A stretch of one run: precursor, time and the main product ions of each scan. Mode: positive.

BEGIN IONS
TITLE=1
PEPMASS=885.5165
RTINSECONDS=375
155.072 84
180.104 136
305.188 68
343.169 351
344.173 119
377.222 48
464.224 60
466.237 110
467.244 71
468.255 280
469.254 132
470.258 78
589.319 71
590.301 60
591.322 246
592.318 88
593.338 291
594.341 86
595.353 105
633.335 79
758.432 92
759.414 103
760.436 274
761.441 173
881.498 107
882.490 125
883.503 554
885.518 999
END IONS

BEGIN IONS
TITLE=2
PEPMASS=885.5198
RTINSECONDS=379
155.071 123
168.099 54
180.103 89
303.170 66
343.167 324
344.172 129
456.244 58
466.237 106
467.235 41
468.252 262
469.260 74
470.251 44
591.324 151
592.317 62
593.340 197
594.340 106
595.346 137
596.345 57
633.334 58
634.339 62
635.343 52
758.414 42
760.435 335
761.439 120
881.463 52
882.485 45
883.503 200
885.521 999
END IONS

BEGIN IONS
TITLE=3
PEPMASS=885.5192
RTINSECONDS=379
155.073 58
180.103 130
305.188 33
343.168 227
344.173 44
456.251 90
457.253 31
466.232 64
468.254 339
469.259 112
470.266 30
581.342 83
591.323 75
592.330 33
593.338 335
594.340 122
595.349 57
634.328 33
635.351 43
759.414 38
760.432 186
760.573 30
761.439 116
762.444 55
881.507 30
882.497 41
883.507 136
885.522 999
END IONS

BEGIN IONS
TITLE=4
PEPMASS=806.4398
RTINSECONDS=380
99.047 36
126.092 43
141.057 59
155.071 167
168.106 56
173.080 49
180.102 137
211.146 42
213.114 35
214.120 38
293.189 50
343.169 74
344.175 37
345.177 69
346.183 43
387.164 33
439.197 44
470.272 85
476.200 33
498.257 36
504.275 39
595.360 92
596.354 65
681.355 154
682.366 43
762.460 40
804.437 46
806.443 999
END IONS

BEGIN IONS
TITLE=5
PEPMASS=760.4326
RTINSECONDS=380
155.072 24
180.101 75
343.168 999
344.173 295
345.176 59
456.252 43
468.254 336
469.256 117
470.260 23
472.253 22
636.354 21
760.435 277
END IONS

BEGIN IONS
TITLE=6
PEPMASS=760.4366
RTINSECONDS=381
180.104 47
343.169 999
344.171 251
345.174 24
456.253 26
468.253 272
469.257 96
760.435 253
END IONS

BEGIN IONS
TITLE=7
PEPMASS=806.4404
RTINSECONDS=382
99.051 133
126.094 108
129.103 105
155.071 319
159.094 165
173.085 111
180.103 271
206.089 128
303.173 131
345.187 219
361.143 122
384.154 108
419.154 152
439.193 144
471.264 118
489.215 108
522.288 109
564.270 122
595.352 320
621.334 136
636.272 147
681.346 155
711.375 110
748.443 103
763.455 172
804.429 184
804.474 118
806.442 999
END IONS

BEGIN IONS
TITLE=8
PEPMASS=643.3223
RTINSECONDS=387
126.093 128
150.091 162
155.068 126
166.090 143
171.118 127
180.102 999
182.061 150
251.119 139
268.136 135
275.176 245
287.138 122
293.178 130
296.154 128
299.131 130
303.172 398
335.146 225
371.170 146
375.140 424
392.316 259
435.212 134
468.253 140
486.272 125
500.224 708
501.237 397
503.207 138
641.294 124
641.395 131
643.313 269
END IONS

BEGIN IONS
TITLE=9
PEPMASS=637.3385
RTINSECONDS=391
126.094 253
168.103 235
180.103 999
181.106 212
183.149 637
222.114 164
259.145 637
260.153 178
293.192 192
301.153 226
303.171 301
315.170 175
316.179 224
347.164 291
353.199 287
381.197 516
399.204 286
410.175 442
427.204 957
428.195 306
466.239 177
470.274 183
481.299 175
512.314 514
540.286 207
634.345 231
635.353 174
637.335 437
END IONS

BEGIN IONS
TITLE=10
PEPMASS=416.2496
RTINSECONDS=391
105.072 187
107.091 249
108.083 213
109.101 206
123.117 197
130.126 307
132.012 398
141.075 241
142.073 190
146.057 216
168.104 218
170.108 258
180.105 572
184.117 246
185.137 216
187.081 637
188.081 188
197.129 190
217.158 190
230.122 999
256.086 195
281.125 225
295.149 331
298.173 192
302.145 307
345.179 249
354.228 187
400.255 343
END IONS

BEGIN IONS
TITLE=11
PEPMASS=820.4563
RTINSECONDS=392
120.082 29
155.070 42
159.070 17
180.102 50
192.101 16
303.179 21
305.193 20
319.116 21
331.198 19
343.162 57
359.195 40
360.208 29
377.195 18
403.188 23
421.168 21
439.189 31
455.210 17
484.283 49
507.254 31
564.274 23
573.334 17
595.354 37
596.350 23
695.366 89
696.375 43
776.458 20
818.443 61
820.456 999
END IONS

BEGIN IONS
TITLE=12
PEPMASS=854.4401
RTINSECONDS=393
110.071 38
129.103 42
155.073 27
156.076 39
180.104 48
236.102 28
343.163 26
368.196 56
393.184 118
399.149 30
407.155 26
420.213 27
436.176 28
450.235 26
518.270 32
559.295 31
582.305 37
591.338 27
595.360 63
596.355 33
633.311 27
676.384 30
729.351 132
730.359 28
810.441 35
811.438 29
851.477 28
854.441 999
END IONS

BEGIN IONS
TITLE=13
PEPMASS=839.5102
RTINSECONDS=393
155.068 130
180.103 208
194.118 225
297.163 157
298.172 210
305.190 142
368.195 97
420.231 150
422.244 627
423.252 321
424.254 146
451.262 107
521.316 141
545.319 186
546.319 132
547.331 999
548.338 409
549.343 106
589.344 100
590.353 128
591.348 113
595.353 117
596.358 113
598.239 90
714.432 254
715.434 153
837.499 179
839.505 902
END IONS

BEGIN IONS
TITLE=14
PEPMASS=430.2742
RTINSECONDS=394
107.085 94
111.045 104
119.084 119
124.077 108
136.114 999
137.116 197
138.052 120
146.063 103
147.114 138
150.057 92
150.092 108
157.100 93
162.111 99
168.102 185
175.120 128
180.101 298
227.126 104
238.143 92
253.197 102
256.145 94
259.184 276
285.167 183
287.213 93
303.172 326
313.178 112
334.339 116
345.182 99
357.278 119
END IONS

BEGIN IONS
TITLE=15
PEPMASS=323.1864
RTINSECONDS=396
95.890 59
107.108 68
116.072 78
119.066 78
121.065 87
136.081 63
138.091 60
139.118 69
149.026 161
150.023 99
150.094 60
155.056 80
156.094 61
164.056 69
168.104 75
180.101 59
190.159 59
190.189 60
197.105 82
207.127 60
223.160 59
223.879 59
234.090 60
235.122 68
245.092 62
261.169 86
267.129 77
323.184 999
END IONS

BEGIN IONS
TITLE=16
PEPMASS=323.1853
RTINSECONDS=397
105.077 89
120.092 74
124.996 92
133.099 104
136.037 78
138.095 83
149.024 130
150.113 75
157.089 80
157.108 83
168.103 89
200.109 75
205.203 101
212.146 88
224.120 81
225.109 99
235.088 84
241.109 77
247.166 80
248.138 77
252.137 75
253.183 85
263.086 112
283.128 80
286.116 80
302.047 77
321.243 115
323.186 999
END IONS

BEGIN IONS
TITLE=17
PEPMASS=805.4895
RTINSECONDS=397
120.082 45
126.089 55
148.112 175
155.074 45
165.139 49
173.083 41
180.103 999
181.105 190
192.105 46
209.128 258
210.133 57
293.185 84
301.152 43
305.187 323
306.194 179
323.181 41
327.182 45
388.225 183
389.231 76
492.258 41
501.317 100
503.312 40
513.312 607
514.314 248
515.316 39
596.339 43
617.333 134
618.335 48
END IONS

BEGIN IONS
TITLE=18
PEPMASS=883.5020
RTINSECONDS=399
120.080 95
159.088 67
166.095 79
180.102 105
245.132 75
257.126 77
303.171 117
343.168 246
456.248 84
466.236 345
467.234 66
468.253 298
469.262 98
474.288 85
492.255 81
591.314 128
593.336 300
594.343 166
595.357 209
596.466 75
617.310 70
756.404 208
758.426 225
759.419 131
760.435 81
761.444 65
881.489 634
883.503 999
END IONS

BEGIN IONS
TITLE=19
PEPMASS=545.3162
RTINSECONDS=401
129.105 75
136.113 68
180.102 218
203.183 88
253.142 85
299.135 101
299.176 96
300.190 89
301.157 113
317.190 72
341.210 68
347.205 85
348.210 228
349.213 85
351.148 82
357.215 69
361.215 125
362.223 76
406.215 235
407.223 77
418.220 68
420.234 803
421.237 999
422.244 423
423.247 77
448.258 83
543.327 152
545.324 240
END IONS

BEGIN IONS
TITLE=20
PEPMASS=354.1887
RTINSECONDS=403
110.072 201
126.090 271
130.069 201
136.077 274
150.090 695
166.087 276
168.103 414
170.094 316
173.095 216
178.089 311
206.085 266
211.121 241
225.142 367
240.095 198
264.104 238
273.150 201
285.154 256
290.103 703
292.115 246
295.134 296
298.182 198
323.157 269
324.140 236
338.170 216
339.141 314
343.174 417
344.178 314
345.188 999
END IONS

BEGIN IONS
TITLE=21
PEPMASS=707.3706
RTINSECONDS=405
155.068 183
157.099 121
180.101 337
208.108 105
240.138 105
250.089 110
289.118 182
290.104 382
292.122 350
343.168 234
344.180 119
413.129 108
417.205 136
439.187 229
455.188 246
456.189 340
457.200 292
470.272 463
564.277 107
580.271 999
581.275 510
582.287 400
583.288 108
584.293 123
595.354 579
596.356 190
705.353 274
707.371 925
END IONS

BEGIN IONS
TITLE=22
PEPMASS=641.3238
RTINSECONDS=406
120.080 120
126.094 110
155.074 188
162.091 117
168.102 237
180.103 381
204.101 308
223.108 498
224.089 103
285.126 152
286.139 123
299.142 182
301.154 442
302.161 124
303.133 128
303.168 361
304.178 137
305.152 126
328.155 103
329.149 202
371.196 107
401.170 123
429.168 398
430.176 252
431.181 289
468.263 132
516.238 999
517.242 355
END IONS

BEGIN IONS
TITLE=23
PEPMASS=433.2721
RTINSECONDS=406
121.100 191
130.072 182
134.028 175
139.052 999
145.100 224
147.115 157
157.100 162
169.105 167
173.133 253
180.104 273
181.121 187
189.130 182
201.165 208
223.149 175
229.157 157
251.141 203
251.183 169
259.163 179
304.175 165
307.150 211
309.127 179
374.296 162
379.305 164
397.308 197
415.262 159
419.220 194
431.287 189
433.274 517
END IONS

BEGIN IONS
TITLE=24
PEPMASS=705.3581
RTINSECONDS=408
137.062 218
147.106 232
155.071 202
168.103 402
180.104 807
181.105 257
259.107 228
273.125 214
290.106 342
291.115 253
343.159 302
375.218 247
397.182 249
399.189 216
411.207 291
415.181 204
455.194 646
456.195 750
470.265 239
579.255 279
580.265 999
581.274 528
582.284 365
595.356 236
617.340 239
703.409 267
703.450 277
705.363 532
END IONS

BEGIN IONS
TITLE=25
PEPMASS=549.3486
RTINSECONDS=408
126.088 99
141.055 109
171.109 101
180.102 142
199.144 108
221.142 126
257.167 505
258.171 102
259.105 99
277.139 114
285.160 237
286.161 174
287.174 106
299.179 426
300.185 930
300.235 113
301.190 151
358.148 98
379.246 118
395.215 190
422.248 142
423.247 264
424.260 999
425.272 252
426.277 154
547.343 233
547.357 210
549.353 963
END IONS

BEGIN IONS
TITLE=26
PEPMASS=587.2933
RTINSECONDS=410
112.052 115
139.063 96
145.107 96
155.072 161
156.073 103
166.083 94
173.078 171
180.104 335
181.106 119
202.085 95
228.104 113
243.153 103
255.152 343
273.132 101
281.103 106
293.193 108
297.126 118
299.059 113
299.140 978
300.143 133
301.159 150
343.131 315
462.206 96
464.146 103
466.237 203
470.271 127
585.275 191
587.297 999
END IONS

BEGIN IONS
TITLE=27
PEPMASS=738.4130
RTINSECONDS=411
126.096 64
129.103 48
136.077 41
166.088 37
180.103 999
181.107 118
192.106 37
206.083 66
292.166 36
293.191 41
301.158 38
302.132 45
303.173 42
305.189 120
306.195 40
316.197 40
320.157 35
321.150 117
370.180 39
430.181 37
434.230 203
435.239 87
469.263 44
470.288 43
583.267 43
586.226 37
735.201 39
736.538 38
END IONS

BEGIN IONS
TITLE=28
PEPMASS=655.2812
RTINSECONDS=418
120.111 32
121.105 32
129.103 35
180.104 60
187.147 26
201.123 29
217.156 33
253.146 35
253.198 38
271.188 26
303.173 32
313.164 40
330.175 29
353.225 34
363.209 26
381.210 28
382.258 30
411.111 34
439.203 35
488.283 30
582.241 28
584.717 27
595.349 28
596.262 46
597.294 28
652.389 32
653.404 47
655.281 999
END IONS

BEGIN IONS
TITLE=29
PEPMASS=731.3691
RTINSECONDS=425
155.072 142
168.105 134
180.104 220
190.083 201
202.085 231
294.138 108
311.139 390
312.148 245
315.172 150
327.175 198
346.187 229
359.199 105
367.166 142
376.204 177
436.225 208
437.222 196
470.269 543
471.269 212
472.266 165
492.251 633
493.260 238
595.354 940
595.441 104
596.360 598
597.365 289
617.334 999
618.337 692
619.334 135
END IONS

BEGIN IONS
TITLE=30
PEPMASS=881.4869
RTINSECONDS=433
120.080 119
125.060 96
129.100 175
145.086 108
155.075 101
159.097 131
171.109 181
180.100 155
185.085 102
197.129 115
199.098 101
213.084 118
287.134 96
293.184 161
367.125 109
420.225 95
454.209 96
464.223 999
465.227 429
468.248 129
589.303 325
590.306 130
591.302 122
593.343 176
595.337 120
595.368 135
879.401 158
881.477 373
END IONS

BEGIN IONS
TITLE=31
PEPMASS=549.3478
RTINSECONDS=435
54.055 213
105.067 216
126.089 244
133.105 232
134.096 338
150.099 213
180.104 999
187.131 216
224.243 210
241.147 307
251.161 216
257.164 446
257.220 210
265.141 232
271.155 263
289.165 257
297.164 260
299.175 257
300.187 922
316.160 216
335.185 321
422.248 219
424.269 310
425.267 385
426.283 404
489.749 238
547.237 260
547.344 617
END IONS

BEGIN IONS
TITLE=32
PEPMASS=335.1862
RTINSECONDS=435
47.898 125
82.040 125
97.990 92
107.048 153
108.087 113
119.086 110
120.081 113
125.034 98
129.067 171
133.065 107
136.987 98
149.100 97
154.090 113
169.109 98
175.150 113
187.154 97
203.106 97
204.060 106
205.112 94
222.184 126
229.074 94
245.115 95
255.158 98
255.218 150
291.063 98
305.693 100
318.244 104
335.183 999
END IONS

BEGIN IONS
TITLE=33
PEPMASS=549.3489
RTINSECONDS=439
126.093 97
130.092 33
132.081 66
134.096 273
135.101 59
150.092 41
173.132 32
180.102 999
181.106 67
182.108 32
195.146 32
237.147 34
255.154 89
257.165 288
258.168 56
277.153 34
299.175 92
300.185 109
301.189 37
305.188 53
349.212 38
422.240 29
424.261 60
425.264 58
426.278 41
531.322 35
546.356 30
547.359 68
END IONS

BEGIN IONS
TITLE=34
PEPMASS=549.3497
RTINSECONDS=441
124.076 23
126.092 22
132.082 61
134.098 248
135.099 52
150.092 31
162.089 30
180.103 999
181.107 172
255.153 25
257.166 367
258.170 78
299.176 37
300.181 49
301.196 23
305.187 40
424.261 58
547.370 34
549.355 29
END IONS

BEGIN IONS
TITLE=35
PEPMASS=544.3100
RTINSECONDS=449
102.090 52
103.040 65
126.097 44
147.083 34
155.066 37
162.113 999
163.116 155
168.100 55
180.102 299
181.111 47
191.110 33
205.163 36
241.161 42
275.230 36
310.160 41
341.191 43
342.199 36
344.169 40
367.165 50
383.202 45
411.165 45
416.128 33
420.218 34
485.229 82
485.301 34
486.224 62
525.327 38
541.329 40
END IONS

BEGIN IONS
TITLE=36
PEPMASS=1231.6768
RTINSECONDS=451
155.071 148
159.063 31
180.104 42
205.106 36
217.109 28
331.138 100
349.146 97
367.158 97
385.140 50
456.220 168
457.222 40
466.239 37
508.226 30
510.232 515
511.233 165
512.238 38
528.247 33
633.308 71
634.300 29
635.318 999
635.425 58
636.322 386
637.320 82
927.505 36
939.505 33
940.491 32
1229.668 38
1231.676 461
END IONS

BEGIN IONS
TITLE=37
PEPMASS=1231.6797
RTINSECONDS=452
125.059 47
155.071 322
159.063 55
173.081 60
180.103 66
199.102 47
205.109 75
249.134 81
305.187 53
331.139 63
349.147 162
367.158 125
385.146 65
456.222 178
457.222 55
510.230 550
511.232 229
589.297 49
595.360 53
597.375 45
633.294 110
634.305 85
635.315 999
636.319 498
637.323 105
927.483 55
1229.671 83
1231.679 622
END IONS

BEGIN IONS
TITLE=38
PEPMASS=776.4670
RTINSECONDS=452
120.084 36
136.076 45
138.095 39
141.053 30
147.116 33
155.071 56
180.102 999
181.107 134
182.113 51
291.122 43
303.170 90
305.185 138
306.189 42
355.271 29
359.199 263
360.203 123
361.214 31
388.206 30
389.218 45
393.259 42
413.267 36
422.342 29
453.175 30
470.272 37
484.284 734
485.286 265
485.379 37
486.277 71
END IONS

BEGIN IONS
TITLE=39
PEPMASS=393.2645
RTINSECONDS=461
107.086 198
121.105 173
127.082 136
131.090 130
133.102 143
135.117 137
145.100 118
147.121 244
149.135 134
151.037 114
155.074 240
159.121 175
162.097 124
173.136 117
191.080 115
199.148 114
201.161 152
202.165 115
210.126 121
215.189 142
253.147 189
255.160 123
317.202 134
333.249 308
355.264 235
356.264 152
373.282 116
393.263 999
END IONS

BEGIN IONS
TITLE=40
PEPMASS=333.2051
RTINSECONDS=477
95.087 330
106.059 367
110.072 346
111.083 340
112.077 330
123.043 999
137.096 394
143.090 330
149.060 340
149.101 330
151.076 675
154.069 394
154.087 346
154.833 464
159.116 373
161.098 367
182.104 346
185.130 335
190.150 346
201.170 373
209.133 373
219.183 378
228.061 464
251.142 356
254.132 356
257.185 421
278.212 405
299.213 367
END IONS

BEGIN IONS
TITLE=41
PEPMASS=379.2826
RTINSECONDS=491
101.055 93
109.094 100
125.059 119
134.094 109
145.100 109
147.125 97
155.072 302
156.083 112
157.106 96
171.082 123
171.116 111
175.081 97
235.061 113
237.161 127
265.201 97
266.142 134
297.192 104
313.213 133
318.207 122
327.191 105
327.221 98
331.225 101
342.191 94
362.149 94
366.402 100
377.271 243
377.371 102
379.286 999
END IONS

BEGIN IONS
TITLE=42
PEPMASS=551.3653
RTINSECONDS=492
130.069 77
133.129 65
136.112 363
159.120 75
168.102 84
171.115 91
175.155 95
180.103 999
181.106 184
201.161 71
219.135 86
239.176 64
249.185 84
259.122 265
259.183 201
259.225 66
299.178 105
300.180 118
303.175 156
315.177 71
316.157 84
424.257 86
427.283 66
498.283 87
539.872 71
548.373 69
549.376 115
551.361 82
END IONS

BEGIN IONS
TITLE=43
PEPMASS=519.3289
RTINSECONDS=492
107.084 162
109.101 104
115.057 96
119.085 145
121.099 157
135.112 119
151.152 113
159.116 201
161.130 150
177.128 173
199.121 97
199.143 170
203.174 164
247.167 138
258.114 106
259.190 100
265.157 106
323.216 99
368.296 106
371.258 144
372.209 97
487.361 206
499.349 97
516.375 174
516.998 113
517.384 999
517.468 102
519.333 397
END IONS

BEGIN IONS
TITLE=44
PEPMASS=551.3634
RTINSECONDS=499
121.086 32
122.097 40
124.075 47
125.078 42
134.094 31
136.112 779
137.118 96
147.117 39
173.132 31
180.102 999
181.105 199
183.113 29
202.119 28
211.132 28
242.088 26
259.181 408
260.183 37
261.184 31
299.183 27
300.178 44
301.191 91
303.174 48
305.184 52
363.183 29
426.275 146
427.279 117
517.292 29
548.357 33
END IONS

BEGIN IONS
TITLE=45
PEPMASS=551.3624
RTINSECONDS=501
126.095 46
134.095 69
136.114 478
137.118 54
144.076 42
157.112 42
161.128 67
161.148 42
180.103 999
181.106 216
182.110 84
189.058 44
259.181 285
260.183 50
273.173 45
291.238 52
300.184 115
301.191 95
303.163 78
316.163 49
412.195 68
426.278 84
429.208 62
465.148 45
467.276 51
509.322 41
548.382 42
549.334 66
END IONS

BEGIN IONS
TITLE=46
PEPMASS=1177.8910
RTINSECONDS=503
339.270 104
340.274 26
357.285 999
358.285 562
359.288 55
375.292 340
376.295 80
393.302 38
767.586 40
768.590 21
785.601 263
786.602 148
787.603 34
END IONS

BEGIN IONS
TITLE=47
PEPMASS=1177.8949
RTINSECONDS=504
195.139 24
215.180 24
243.212 28
321.259 29
339.271 179
340.274 45
357.286 999
357.904 35
358.287 796
359.288 86
375.293 579
376.295 111
393.303 52
767.587 53
768.591 28
785.603 275
786.604 207
787.604 38
END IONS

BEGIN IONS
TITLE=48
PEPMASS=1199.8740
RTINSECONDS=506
413.270 30
415.285 999
416.288 271
417.291 44
433.296 133
434.300 29
807.580 174
808.585 97
809.591 29
END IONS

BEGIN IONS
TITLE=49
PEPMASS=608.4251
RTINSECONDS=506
133.105 60
149.132 51
163.150 76
215.180 54
247.168 87
261.183 74
275.209 47
301.157 215
302.162 90
321.261 84
339.272 120
357.281 999
358.284 260
359.283 63
395.222 47
410.768 55
413.240 99
414.245 69
429.230 90
431.250 234
432.251 109
447.246 243
448.251 66
449.261 443
450.265 154
465.254 107
467.269 220
468.277 60
END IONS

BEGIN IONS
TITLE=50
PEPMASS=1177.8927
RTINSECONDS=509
339.270 61
357.282 999
358.285 267
359.287 47
373.276 24
375.292 183
376.295 43
785.602 90
786.602 43
END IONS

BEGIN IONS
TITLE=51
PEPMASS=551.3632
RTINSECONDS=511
124.077 30
126.093 36
136.113 298
137.115 37
180.103 999
181.106 136
259.183 181
260.186 58
301.192 31
305.189 45
426.277 69
427.284 31
END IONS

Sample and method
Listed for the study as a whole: Homo sapiens, Rattus norvegicus
Acquired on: maXis
Preparation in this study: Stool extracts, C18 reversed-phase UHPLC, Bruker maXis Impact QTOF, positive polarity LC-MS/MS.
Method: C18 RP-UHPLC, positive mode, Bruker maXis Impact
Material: stool
Data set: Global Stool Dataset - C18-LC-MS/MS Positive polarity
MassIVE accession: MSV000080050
